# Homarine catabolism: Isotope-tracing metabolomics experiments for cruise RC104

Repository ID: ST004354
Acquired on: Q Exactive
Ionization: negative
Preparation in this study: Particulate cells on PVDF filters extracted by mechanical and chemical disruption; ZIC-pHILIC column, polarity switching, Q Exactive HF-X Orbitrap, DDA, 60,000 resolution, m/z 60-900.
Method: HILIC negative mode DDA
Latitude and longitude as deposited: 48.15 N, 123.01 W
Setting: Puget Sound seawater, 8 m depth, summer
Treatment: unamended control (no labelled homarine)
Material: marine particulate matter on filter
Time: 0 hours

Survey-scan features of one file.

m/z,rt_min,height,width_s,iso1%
160.9533,1.22,1.3e4,37,-
61.0171,1.24,7.2e4,6,-
311.1685,1.24,4.1e4,45,-
157.0107,1.26,1.4e4,32,-
129.0545,1.26,1.2e4,28,-
95.0602,1.26,1.2e4,36,-
400.8675,1.29,3.0e4,41,-
318.9796,1.29,1.3e4,13,-
132.0192,1.29,1.3e4,25,-
474.2853,1.29,1.2e4,67,-
212.0182,1.31,4.1e4,16,-
362.9695,1.31,2.5e4,13,-
182.9305,1.31,1.9e4,93,-
166.9565,1.33,6.0e4,116,-
297.1527,1.33,2.8e4,20,-
117.0908,1.33,1.2e4,21,-
111.0551,1.36,8.2e4,23,-
61.0166,1.36,7.5e4,12,-
133.0508,1.36,7.4e4,7,-
131.0351,1.36,7.2e4,11,-
351.0446,1.36,7.0e4,15,-
68.0129,1.36,6.8e4,12,-
147.0666,1.36,6.1e4,11,-
107.0238,1.36,5.9e4,19,-
163.0616,1.36,5.9e4,5,-
159.0666,1.36,5.6e4,12,-
157.0510,1.36,5.3e4,16,-
96.0554,1.36,5.0e4,12,-
171.0667,1.36,5.0e4,17,-
315.0636,1.36,4.9e4,15,-
138.0662,1.36,4.7e4,11,-
162.0663,1.36,3.5e4,7,-
108.0191,1.36,3.2e4,15,-
93.0082,1.36,3.2e4,18,-
76.9868,1.36,2.8e4,22,-
121.0395,1.36,2.5e4,12,-
165.0772,1.36,1.9e4,19,-
92.0322,1.36,1.7e4,34,-
160.0507,1.36,1.7e4,11,-
173.0460,1.36,1.6e4,19,-
161.0458,1.36,1.5e4,19,-
109.0758,1.36,1.2e4,19,-
76.0027,1.36,1.2e4,9,-
294.9033,1.38,5.4e4,78,-
365.0600,1.38,4.7e4,18,-
445.2110,1.38,2.8e4,9,-
265.1477,1.38,1.9e4,20,-
212.8765,1.38,1.2e4,11,-
61.1149,1.40,7.8e4,5,-
287.0322,1.40,4.2e4,11,-
66.0085,1.40,4.2e4,16,-
244.9054,1.40,3.5e4,77,-
69.0082,1.40,1.9e4,15,-
212.1230,1.40,1.9e4,44,-
212.3620,1.40,1.4e4,44,-
247.1701,1.42,5.4e4,16,-
317.2119,1.42,2.5e4,19,-
379.0759,1.42,1.9e4,17,-
168.9883,1.42,1.3e4,11,-
237.0352,1.44,7.4e4,10,-
387.1692,1.44,4.8e4,12,-
162.0776,1.44,2.0e4,26,-
429.0725,1.44,1.6e4,25,-
211.7864,1.44,1.6e4,51,-
133.0396,1.44,1.5e4,8,-
89.0132,1.44,1.5e4,19,-
164.0818,1.44,1.3e4,19,-
152.0455,1.44,1.3e4,19,-
277.1443,1.46,2.6e4,29,-
197.1539,1.46,1.9e4,14,-
289.1807,1.49,3.2e4,20,-
123.0188,1.49,1.8e4,28,-
203.0132,1.49,1.6e4,8,-
101.0344,1.49,1.5e4,44,-
269.2122,1.49,1.2e4,16,-
333.2070,1.51,4.5e4,24,25
291.1964,1.51,3.1e4,15,-
305.1756,1.51,3.0e4,17,-
185.1540,1.51,2.8e4,20,-
179.0704,1.51,2.3e4,17,-
401.0873,1.51,2.0e4,13,-
265.1808,1.51,2.0e4,17,-
309.1704,1.51,1.6e4,13,-
172.9570,1.51,1.3e4,28,-
139.0162,1.51,1.2e4,9,-
263.1650,1.53,5.1e4,17,-
329.1273,1.53,4.0e4,11,-
162.9814,1.53,3.4e4,15,-
61.0257,1.53,2.0e4,57,-
124.0004,1.53,1.8e4,130,-
145.9825,1.53,1.2e4,68,-
349.2017,1.55,2.9e4,27,-
307.1913,1.55,2.3e4,23,-
249.0320,1.58,6.8e4,13,-
131.0352,1.58,6.0e4,13,-
209.0943,1.58,2.1e4,10,-
347.1861,1.58,2.0e4,23,-
225.1125,1.58,1.8e4,30,-
61.0168,1.60,6.6e4,13,-
61.0360,1.60,3.6e4,9,-
281.1758,1.60,1.6e4,23,-
162.0776,1.60,1.5e4,8,-
61.0200,1.60,1.2e4,22,-
61.1149,1.62,7.4e4,9,-
165.0399,1.62,3.7e4,14,-
107.9329,1.62,1.9e4,87,-
213.1491,1.62,1.5e4,12,-
129.0146,1.62,1.2e4,6,-
227.1645,1.62,1.2e4,12,-
173.1174,1.64,4.7e4,25,-
173.0047,1.64,3.9e4,13,-
279.1600,1.64,2.9e4,17,-
365.1966,1.64,2.4e4,21,-
250.0361,1.64,1.9e4,36,-
225.0069,1.64,1.8e4,7,-
172.1415,1.64,1.8e4,12,-
337.3304,1.64,1.7e4,39,-
211.0665,1.64,1.5e4,38,-
61.0028,1.64,1.4e4,30,-
165.0912,1.66,2.4e4,17,-
212.1317,1.68,4.1e4,23,-
271.0856,1.68,2.9e4,9,-
199.0969,1.68,2.7e4,17,-
313.1443,1.68,1.9e4,20,-
61.0165,1.71,7.0e4,11,-
207.1021,1.71,3.8e4,10,-
211.9121,1.71,3.3e4,17,-
177.0912,1.71,2.5e4,26,-
199.1333,1.71,2.1e4,12,-
153.0911,1.71,2.1e4,16,-
201.1124,1.71,1.8e4,28,-
331.1912,1.71,1.6e4,30,-
283.1914,1.71,1.6e4,25,-
101.0343,1.71,1.2e4,16,-
207.0659,1.71,1.2e4,16,-
212.0174,1.73,4.0e4,42,-
179.0341,1.73,3.7e4,29,-
173.0222,1.73,2.9e4,21,-
221.0814,1.73,1.9e4,26,-
133.0396,1.73,1.7e4,17,-
253.1442,1.73,1.6e4,20,-
363.1812,1.73,1.5e4,27,-
200.0934,1.73,1.5e4,10,-
101.0231,1.73,1.4e4,9,-
419.2073,1.73,1.3e4,19,-
351.2174,1.75,2.9e4,21,-
99.0438,1.75,1.6e4,37,-
135.0440,1.75,1.3e4,17,-
158.9554,1.75,1.2e4,15,-
312.0111,1.78,1.6e4,91,-
235.1335,1.78,1.4e4,14,-
375.1657,1.78,1.3e4,11,-
212.8742,1.80,5.1e4,15,-
207.0293,1.80,1.5e4,21,-
95.9844,1.80,1.4e4,28,-
180.0454,1.80,1.4e4,19,-
505.1923,1.80,1.3e4,12,-
159.0064,1.82,4.0e4,16,-
61.0362,1.82,3.6e4,11,-
147.0836,1.82,2.6e4,27,-
139.0753,1.82,1.8e4,23,-
223.1335,1.82,1.7e4,20,-
294.1790,1.82,1.5e4,66,-
277.1554,1.82,1.4e4,11,-
114.9351,1.82,1.2e4,33,-
195.1021,1.82,1.2e4,26,-
243.1710,1.84,3.5e4,12,-
185.1175,1.84,2.2e4,31,-
129.0146,1.84,1.3e4,11,-
159.0837,1.84,1.3e4,22,-
197.0811,1.86,2.8e4,30,-
440.3126,1.86,2.6e4,19,-
61.0030,1.86,2.1e4,43,-
61.0258,1.86,1.5e4,43,-
107.0368,1.86,1.5e4,14,-
155.1067,1.86,1.4e4,12,-
169.1225,1.86,1.3e4,28,-
389.2403,1.89,3.7e4,15,-
201.1489,1.89,1.7e4,17,-
157.0097,1.89,1.7e4,20,-
225.0761,1.89,1.3e4,34,-
143.0703,1.89,1.3e4,64,-
140.0454,1.89,1.2e4,10,-
242.1758,1.91,8.2e4,16,17
117.0908,1.91,2.3e4,9,-
125.8979,1.91,2.2e4,88,-
241.1077,1.91,2.0e4,22,-
165.0184,1.91,1.8e4,42,-
195.1494,1.91,1.8e4,21,-
211.2788,1.93,5.1e4,19,-
183.0113,1.93,3.5e4,14,-
63.9912,1.93,1.6e4,21,-
181.0862,1.93,1.6e4,20,-
265.1572,1.93,1.4e4,22,-
61.0018,1.93,1.4e4,11,-
61.0206,1.93,1.2e4,7,-
61.0165,1.96,5.6e4,9,-
137.0597,1.96,1.8e4,18,-
69.0081,1.96,1.6e4,15,-
115.0500,1.96,1.5e4,27,-
127.0501,1.96,1.2e4,14,-
112.9843,1.98,3.9e4,29,-
291.1601,1.98,1.5e4,14,-
327.2479,1.98,1.4e4,20,-
117.0545,1.98,1.2e4,68,-
145.0859,2.00,3.4e4,20,-
439.3285,2.00,1.6e4,27,-
339.1922,2.00,1.3e4,14,-
110.0235,2.00,1.1e4,20,-
110.0347,2.02,6.1e4,12,-
131.0351,2.02,3.6e4,5,-
66.0085,2.02,2.7e4,24,-
144.0556,2.02,2.4e4,27,-
84.0271,2.02,2.2e4,23,-
165.0772,2.02,1.8e4,19,-
138.0298,2.02,1.2e4,9,-
227.0920,2.04,5.7e4,21,-
627.4073,2.04,5.2e4,38,65
61.0171,2.04,5.1e4,7,-
188.9507,2.04,4.8e4,17,-
190.9478,2.04,3.1e4,14,-
94.9641,2.04,1.9e4,18,-
163.0754,2.04,1.5e4,18,-
300.1816,2.04,1.1e4,7,-
224.9845,2.07,2.8e4,28,-
121.0283,2.07,2.7e4,55,-
626.4131,2.09,6.3e4,31,-
125.8991,2.09,3.1e4,14,-
87.0074,2.09,1.8e4,31,-
160.9533,2.09,1.5e4,42,-
61.0025,2.09,1.4e4,30,-
134.8637,2.09,1.3e4,29,-
197.1177,2.09,1.2e4,11,-
130.0399,2.11,6.0e4,8,-
118.0398,2.11,5.6e4,6,-
171.0667,2.11,4.7e4,9,-
131.0351,2.11,4.2e4,4,-
159.0666,2.11,3.7e4,11,-
163.0616,2.11,3.6e4,11,-
199.0064,2.11,3.4e4,20,-
157.0509,2.11,3.2e4,25,-
114.0184,2.11,3.1e4,39,-
375.1292,2.11,2.9e4,14,-
535.2899,2.11,2.9e4,28,-
180.0327,2.11,2.9e4,19,-
313.2131,2.11,2.2e4,13,-
149.0459,2.11,1.9e4,13,-
161.0823,2.11,1.7e4,16,-
255.0871,2.11,1.5e4,25,-
162.0775,2.11,1.4e4,11,-
90.0084,2.11,1.4e4,11,-
513.3288,2.14,8.2e4,24,-
452.3322,2.14,3.9e4,21,-
217.0416,2.14,2.0e4,14,-
198.0779,2.14,1.7e4,20,-
98.0347,2.14,1.4e4,19,-
146.0349,2.14,1.4e4,11,-
515.3274,2.16,5.1e4,27,19
212.1317,2.16,4.1e4,32,-
193.1073,2.16,3.7e4,13,-
193.0499,2.16,2.1e4,13,-
228.1600,2.16,2.1e4,10,-
215.0920,2.16,1.7e4,39,-
677.4968,2.16,1.7e4,34,-
212.1231,2.16,1.6e4,66,-
473.3101,2.16,1.2e4,17,-
367.2123,2.16,1.2e4,16,-
211.0971,2.16,1.1e4,12,-
61.0170,2.18,6.4e4,10,-
105.0544,2.18,3.4e4,9,-
211.9119,2.18,3.0e4,12,-
739.4977,2.18,1.5e4,10,-
273.0979,2.18,1.3e4,13,-
374.2212,2.20,3.2e4,20,-
468.3074,2.20,2.2e4,20,-
299.1972,2.20,1.8e4,10,-
422.2061,2.22,7.1e4,21,27
400.2449,2.22,5.9e4,19,-
565.4157,2.22,4.0e4,32,-
163.0391,2.22,2.5e4,19,-
287.1286,2.22,2.4e4,10,-
150.0631,2.24,2.6e4,14,-
453.3081,2.24,2.1e4,14,-
212.0254,2.24,1.7e4,123,-
265.1573,2.24,1.5e4,14,-
172.9570,2.24,1.4e4,17,-
150.0662,2.26,4.6e4,21,-
305.1240,2.26,4.3e4,13,-
226.1078,2.26,3.3e4,9,-
340.2511,2.26,2.1e4,7,-
61.0053,2.26,1.7e4,43,-
210.1130,2.26,1.7e4,7,-
397.2816,2.26,1.7e4,16,-
84.0441,2.26,1.3e4,20,-
189.1127,2.26,1.2e4,9,-
119.0602,2.26,1.2e4,14,-
74.9894,2.29,4.7e4,12,-
360.2266,2.29,1.6e4,16,-
211.0665,2.29,1.5e4,13,-
337.1502,2.29,1.3e4,6,-
456.1806,2.29,1.2e4,19,-
141.0003,2.31,7.8e4,71,-
171.0112,2.31,7.3e4,16,-
284.1977,2.31,4.5e4,12,-
200.1284,2.31,3.9e4,11,-
212.0174,2.31,3.8e4,23,-
379.1156,2.31,2.1e4,12,-
467.3232,2.31,1.7e4,36,-
255.1348,2.31,1.5e4,16,-
183.1018,2.33,4.8e4,17,-
139.0059,2.33,3.2e4,11,-
288.1563,2.33,3.0e4,11,-
245.1026,2.35,6.6e4,8,-
173.1173,2.35,6.3e4,7,-
135.0440,2.35,6.2e4,7,-
131.0702,2.35,6.1e4,10,-
270.1821,2.35,5.5e4,7,-
355.2236,2.35,5.1e4,12,-
213.0430,2.35,3.9e4,13,-
455.3235,2.35,2.5e4,10,-
291.1084,2.35,2.4e4,6,-
241.0713,2.35,2.3e4,20,-
169.0496,2.35,2.2e4,14,-
187.0968,2.35,1.7e4,27,-
143.0702,2.38,6.6e4,8,-
155.0704,2.38,6.2e4,7,-
203.0916,2.38,5.3e4,8,-
454.2922,2.38,4.8e4,5,-
354.2396,2.38,4.6e4,31,21
185.0810,2.38,4.2e4,5,-
169.0860,2.38,4.1e4,5,-
398.2656,2.38,4.0e4,7,-
92.0203,2.38,3.8e4,14,-
171.0651,2.38,3.7e4,4,-
243.1345,2.38,3.6e4,5,-
456.3077,2.38,3.4e4,4,-
217.1075,2.38,3.3e4,7,-
201.0761,2.38,3.1e4,5,-
173.0814,2.38,2.6e4,12,-
193.0862,2.38,2.5e4,12,-
137.0233,2.38,2.4e4,10,-
125.0596,2.38,2.3e4,32,-
405.2352,2.38,2.1e4,7,-
257.1028,2.38,2.0e4,7,-
141.0910,2.38,1.6e4,43,-
349.2017,2.38,1.3e4,12,-
134.8640,2.38,1.3e4,17,-
211.7863,2.38,1.2e4,8,-
111.0438,2.38,1.2e4,17,-
208.1099,2.40,7.6e4,5,-
343.2235,2.40,7.0e4,5,-
123.9008,2.40,6.2e4,130,-
159.1016,2.40,4.7e4,11,-
201.1237,2.40,4.6e4,4,-
271.1662,2.40,4.1e4,4,-
596.4023,2.40,3.9e4,5,-
187.0604,2.40,3.1e4,15,-
115.0388,2.40,3.1e4,10,-
97.0646,2.40,3.1e4,7,-
127.0752,2.40,3.1e4,10,-
151.0389,2.40,3.0e4,8,-
177.0184,2.40,2.6e4,5,-
93.0176,2.40,2.3e4,20,-
127.0389,2.40,2.2e4,11,-
417.2350,2.40,2.0e4,39,-
181.0861,2.40,1.7e4,8,-
259.0822,2.40,1.5e4,5,-
113.0595,2.40,1.4e4,24,-
139.0753,2.40,1.3e4,12,-
175.0016,2.40,1.3e4,10,-
136.0505,2.42,8.3e4,11,-
122.0348,2.42,8.3e4,7,-
163.0616,2.42,7.6e4,4,-
209.0447,2.42,6.0e4,7,-
118.0398,2.42,5.9e4,11,-
171.0668,2.42,5.6e4,8,-
147.0666,2.42,5.2e4,8,-
158.0073,2.42,5.0e4,171,-
175.0617,2.42,4.6e4,7,-
95.0238,2.42,4.4e4,11,-
162.0663,2.42,4.1e4,8,-
108.0191,2.42,4.0e4,8,-
159.0666,2.42,3.9e4,11,-
178.0263,2.42,3.9e4,5,-
157.0511,2.42,3.6e4,8,-
66.0085,2.42,3.4e4,11,-
123.0188,2.42,2.9e4,7,-
135.0664,2.42,2.9e4,7,-
172.0619,2.42,2.8e4,10,-
93.0000,2.42,2.7e4,15,-
189.0774,2.42,2.6e4,19,-
133.0396,2.42,2.4e4,17,-
113.0344,2.42,2.2e4,19,-
216.0884,2.42,2.2e4,11,-
119.0238,2.42,1.9e4,12,-
105.9882,2.42,1.7e4,21,-
152.0342,2.42,1.7e4,65,-
198.0779,2.42,1.7e4,11,-
108.0442,2.42,1.6e4,20,-
132.0191,2.42,1.6e4,15,-
